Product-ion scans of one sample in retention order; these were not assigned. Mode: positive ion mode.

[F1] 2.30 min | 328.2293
(215.141, 100.0) (229.157, 64.6) (183.150, 32.1) (216.147, 22.6) (86.100, 15.7) (231.157, 12.7) (146.029, 11.5) (185.170, 8.5) (70.067, 8.0) (190.037, 7.9) (297.193, 7.0) (276.164, 6.7) (138.999, 6.2) (209.108, 5.9) (208.108, 5.7) (212.154, 5.7) (199.105, 5.5) (159.095, 5.0)

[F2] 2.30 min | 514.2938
(284.128, 100.0) (415.220, 98.3) (155.083, 61.7) (243.136, 35.7) (197.129, 34.0) (416.222, 30.0) (318.164, 21.6) (187.074, 21.4) (169.135, 20.2) (244.136, 17.9) (159.080, 17.1) (256.134, 14.0) (383.190, 13.0) (355.203, 12.0) (302.140, 11.9) (70.067, 9.5) (285.128, 9.2) (229.154, 9.1)

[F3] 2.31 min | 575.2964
(428.214, 100.0) (217.134, 90.0) (331.159, 71.2) (245.130, 54.1) (429.218, 25.8) (244.128, 21.8) (120.082, 20.6) (226.119, 19.8) (70.064, 17.9) (213.126, 14.3) (447.261, 13.9) (411.206, 13.7) (234.110, 12.5) (332.159, 12.5) (227.124, 12.4) (314.151, 11.5) (430.216, 11.2) (442.246, 10.9)

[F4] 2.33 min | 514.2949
(284.128, 100.0) (415.219, 85.6) (155.084, 70.8) (197.128, 40.6) (243.136, 32.0) (187.075, 18.2) (229.157, 17.6) (169.135, 16.7) (302.134, 15.4) (127.092, 14.0) (159.079, 13.9) (318.167, 13.6) (514.294, 13.4) (256.132, 11.2) (285.126, 11.2) (383.198, 11.0) (416.225, 10.5) (397.215, 10.4)

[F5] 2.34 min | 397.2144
(229.157, 100.0) (110.073, 19.9) (143.118, 19.7) (266.123, 14.3) (217.122, 13.3) (211.146, 9.0) (156.100, 8.8) (249.102, 8.0) (183.148, 7.8) (169.065, 7.5) (230.153, 7.5) (141.074, 6.9) (155.097, 6.8) (241.117, 5.9) (132.106, 5.5) (134.077, 5.3) (300.145, 5.0) (144.103, 4.9)

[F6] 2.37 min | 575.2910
(428.214, 100.0) (217.136, 73.3) (245.132, 47.4) (331.162, 45.8) (226.121, 30.3) (120.083, 21.7) (429.217, 16.4) (216.102, 14.9) (218.136, 14.1) (234.109, 12.0) (195.113, 11.4) (332.162, 11.4) (314.145, 8.7) (198.125, 8.3) (342.192, 7.5) (115.090, 7.0) (313.157, 6.1) (246.132, 5.9)

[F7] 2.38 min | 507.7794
(217.122, 100.0) (314.175, 72.2) (363.177, 45.4) (266.125, 37.8) (474.216, 33.0) (475.221, 31.3) (237.116, 25.8) (191.084, 25.1) (473.227, 24.4) (310.177, 21.0) (446.223, 19.2) (110.073, 18.6) (346.153, 16.8) (476.258, 16.8) (207.125, 16.5) (185.096, 16.1) (226.119, 15.8) (362.176, 15.8)

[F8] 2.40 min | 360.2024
(229.158, 100.0) (230.159, 20.6) (70.065, 12.5) (104.053, 11.4) (181.099, 5.9) (183.145, 4.0) (201.109, 3.5) (153.109, 2.9) (231.163, 2.2)

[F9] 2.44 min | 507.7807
(217.119, 100.0) (314.169, 92.2) (255.112, 50.9) (181.100, 43.1) (266.125, 37.9) (191.081, 37.2) (363.176, 36.8) (328.169, 36.1) (474.206, 33.4) (227.122, 33.1) (300.143, 30.5) (287.169, 26.8) (222.136, 26.4) (491.238, 26.4) (286.133, 26.0) (346.147, 24.9) (315.182, 24.5) (254.127, 23.8)

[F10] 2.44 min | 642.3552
(226.120, 100.0) (472.238, 93.7) (355.160, 42.4) (198.123, 32.7) (455.214, 29.6) (473.240, 15.9) (227.126, 12.7) (143.122, 11.3) (357.178, 10.8) (183.150, 10.1) (358.171, 9.8) (338.140, 9.3) (241.083, 8.8) (196.076, 7.8) (375.196, 7.8) (266.150, 7.7) (230.117, 7.3) (115.086, 7.1)

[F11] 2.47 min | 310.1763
(244.167, 100.0) (70.065, 63.2) (217.134, 50.8) (147.113, 40.3) (120.081, 38.2) (226.154, 31.0) (84.081, 26.8) (300.175, 22.4) (130.088, 18.5) (129.103, 14.3) (71.068, 11.1) (209.133, 11.1) (148.105, 10.7) (181.121, 9.4) (115.020, 9.0) (104.051, 7.2) (245.160, 7.0) (105.048, 6.3)

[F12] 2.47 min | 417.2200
(155.082, 100.0) (127.089, 47.3) (216.123, 16.2) (156.086, 12.7) (202.107, 12.5) (229.152, 10.9) (70.066, 10.0) (120.081, 9.7) (128.091, 8.1) (144.068, 6.7) (274.157, 5.7) (244.169, 5.3) (266.140, 5.0) (112.093, 4.9) (116.078, 4.7) (145.048, 4.7) (245.122, 4.7) (261.131, 4.7)

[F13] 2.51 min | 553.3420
(229.157, 100.0) (212.105, 33.3) (325.189, 27.5) (309.148, 24.6) (440.251, 21.4) (211.146, 19.5) (230.157, 15.2) (183.151, 13.6) (343.197, 13.0) (326.180, 7.6) (195.079, 7.4) (86.098, 6.9) (267.133, 6.9) (239.135, 6.8) (441.254, 6.8) (307.179, 6.7) (167.082, 5.8) (184.109, 5.6)

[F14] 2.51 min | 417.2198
(155.083, 100.0) (127.088, 69.3) (120.079, 17.2) (217.133, 12.9) (70.064, 11.7) (229.157, 10.0) (156.084, 9.4) (116.071, 6.9) (226.154, 6.5) (302.152, 5.9) (263.135, 5.8) (274.158, 5.7) (244.152, 4.2) (245.135, 3.8) (128.088, 3.7) (284.141, 3.5) (407.268, 3.5) (230.188, 3.3)

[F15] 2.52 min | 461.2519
(263.139, 100.0) (360.194, 79.7) (229.156, 52.6) (361.193, 25.6) (169.134, 25.3) (70.065, 19.8) (197.128, 13.4) (157.101, 10.9) (213.120, 10.4) (170.135, 9.1) (205.096, 7.6) (195.114, 7.5) (167.128, 7.4) (126.055, 6.9) (348.186, 6.9) (306.137, 5.7) (301.147, 5.6) (139.134, 5.1)

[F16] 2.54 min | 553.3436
(229.157, 100.0) (212.105, 37.4) (325.189, 20.1) (309.147, 19.2) (440.251, 18.3) (211.146, 15.4) (183.150, 13.7) (230.158, 12.3) (553.336, 11.1) (195.078, 9.4) (184.111, 9.1) (343.199, 8.2) (167.083, 7.1) (326.182, 7.1) (239.140, 7.0) (267.136, 6.3) (213.106, 5.3) (441.259, 4.2)

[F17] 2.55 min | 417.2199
(155.084, 100.0) (127.090, 45.4) (70.068, 24.0) (120.082, 22.7) (302.150, 18.9) (156.088, 12.6) (312.673, 8.5) (345.239, 8.5) (72.079, 8.3) (204.127, 8.3) (245.112, 8.3) (179.067, 7.9) (236.145, 7.6) (263.139, 7.4) (244.158, 7.2) (284.137, 7.2) (144.064, 7.0) (160.036, 7.0)

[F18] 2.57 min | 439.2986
(229.156, 100.0) (326.210, 66.5) (183.149, 34.9) (211.145, 28.1) (327.210, 11.9) (86.098, 11.9) (70.066, 8.9) (126.057, 7.2) (230.160, 6.7) (98.061, 5.0) (195.112, 4.6) (212.150, 4.1) (184.149, 3.9) (167.149, 2.9) (308.197, 2.5) (116.074, 2.4)

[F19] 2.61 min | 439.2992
(229.156, 100.0) (326.209, 76.6) (183.150, 38.7) (211.145, 32.1) (230.160, 12.0) (327.211, 11.9) (70.066, 9.4) (86.098, 8.9) (98.062, 4.7) (184.153, 4.0) (126.057, 3.4) (195.112, 3.0) (212.150, 2.7) (116.073, 2.4) (213.127, 2.2)

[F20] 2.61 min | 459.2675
(263.140, 100.0) (360.193, 75.9) (169.135, 36.9) (197.130, 23.9) (264.142, 12.7) (361.191, 9.9) (195.113, 8.3) (166.084, 6.1) (170.135, 4.1) (213.125, 3.5) (126.057, 3.3) (70.063, 3.2) (229.156, 2.2) (262.090, 2.2) (127.049, 2.1) (147.086, 2.1) (168.121, 2.1) (157.064, 2.1)

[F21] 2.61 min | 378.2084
(229.157, 100.0) (184.111, 77.4) (167.085, 47.0) (309.146, 38.5) (212.105, 35.8) (86.095, 32.2) (195.078, 29.3) (70.067, 25.5) (139.086, 22.9) (157.068, 22.3) (203.068, 22.3) (183.123, 20.5) (201.123, 20.5) (300.118, 20.5) (239.141, 18.7) (125.075, 18.2) (316.152, 17.4) (84.082, 16.9)

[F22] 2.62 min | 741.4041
(230.115, 100.0) (512.286, 85.0) (484.291, 68.9) (365.218, 44.4) (337.222, 41.3) (155.081, 40.4) (366.224, 33.7) (217.138, 33.1) (252.133, 28.3) (183.147, 22.1) (229.154, 21.3) (594.322, 21.3) (245.126, 20.8) (240.171, 20.4) (513.291, 20.2) (440.249, 18.5) (338.229, 17.7) (284.145, 13.5)

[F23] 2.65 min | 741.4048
(230.116, 100.0) (512.283, 76.7) (484.293, 65.5) (365.219, 51.0) (337.223, 48.0) (252.135, 40.0) (183.152, 38.0) (155.082, 31.2) (594.322, 22.9) (268.163, 22.7) (211.145, 20.2) (513.283, 19.6) (217.128, 19.4) (485.288, 18.8) (441.267, 17.7) (245.137, 15.9) (240.171, 15.5) (284.144, 15.1)

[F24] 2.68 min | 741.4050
(230.114, 100.0) (484.290, 34.4) (512.282, 32.8) (741.395, 31.1) (337.225, 28.5) (155.087, 26.0) (231.121, 23.6) (284.143, 22.4) (365.221, 21.9) (183.151, 19.8) (399.210, 19.3) (268.162, 17.9) (211.139, 17.7) (302.150, 17.7) (244.127, 16.3) (440.254, 15.8) (415.211, 14.1) (245.128, 13.4)

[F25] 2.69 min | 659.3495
(344.180, 100.0) (227.106, 74.4) (141.103, 57.3) (199.108, 28.5) (345.184, 23.7) (217.134, 19.2) (169.097, 18.6) (491.250, 16.5) (229.126, 13.9) (316.162, 13.5) (374.163, 13.0) (200.112, 12.3) (245.115, 12.3) (317.167, 9.7) (326.185, 9.3) (246.137, 8.8) (342.178, 8.6) (273.130, 8.4)

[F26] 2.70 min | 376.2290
(229.158, 100.0) (120.078, 35.0) (217.136, 14.5) (230.160, 13.2) (210.079, 10.2) (199.076, 9.8) (183.149, 8.3) (281.126, 8.3) (232.135, 7.5) (94.063, 7.3) (257.109, 7.0) (280.115, 6.8) (159.110, 6.6) (182.090, 6.2) (231.165, 6.0) (244.168, 6.0) (278.146, 6.0) (211.113, 5.8)

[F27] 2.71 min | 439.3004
(183.151, 100.0) (211.147, 79.3) (229.156, 31.1) (326.208, 12.0) (184.154, 11.3) (116.073, 10.9) (212.147, 10.2) (86.098, 9.1) (70.066, 4.5) (98.061, 4.1) (255.173, 4.1) (324.230, 4.0) (327.209, 2.9) (230.160, 2.8) (126.057, 2.6)

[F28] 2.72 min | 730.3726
(244.167, 100.0) (217.134, 17.0) (226.155, 16.3) (340.135, 11.6) (488.282, 10.7) (147.115, 9.1) (245.161, 6.8) (391.233, 6.4) (487.197, 4.8) (167.084, 4.6) (459.207, 4.0) (489.286, 3.4) (130.089, 3.1) (129.103, 2.8) (341.139, 2.5) (70.066, 2.4)

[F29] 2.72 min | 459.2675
(263.141, 100.0) (360.192, 75.8) (169.140, 22.8) (264.143, 15.8) (197.130, 15.4) (98.062, 15.1) (361.198, 12.4) (364.217, 9.0) (195.104, 7.8) (70.066, 6.5) (170.137, 6.4) (323.390, 5.4) (245.117, 4.9) (167.111, 4.7) (229.160, 4.7) (365.226, 4.5) (129.141, 4.2) (151.117, 4.2)

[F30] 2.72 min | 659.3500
(344.181, 100.0) (227.103, 39.7) (169.097, 19.8) (316.165, 17.3) (345.186, 13.9) (199.110, 13.3) (229.120, 12.5) (491.247, 11.6) (141.101, 8.9) (217.133, 8.8) (120.083, 7.3) (247.132, 5.5) (374.170, 5.3) (228.107, 5.1) (245.126, 4.9) (200.115, 4.7) (298.152, 4.6) (183.115, 4.5)

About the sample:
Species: Pseudomonas aeruginosa
Mass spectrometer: microTOF LC
Strain: PA14
Genotype: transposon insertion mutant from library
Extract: ethyl acetate/methanol
Study: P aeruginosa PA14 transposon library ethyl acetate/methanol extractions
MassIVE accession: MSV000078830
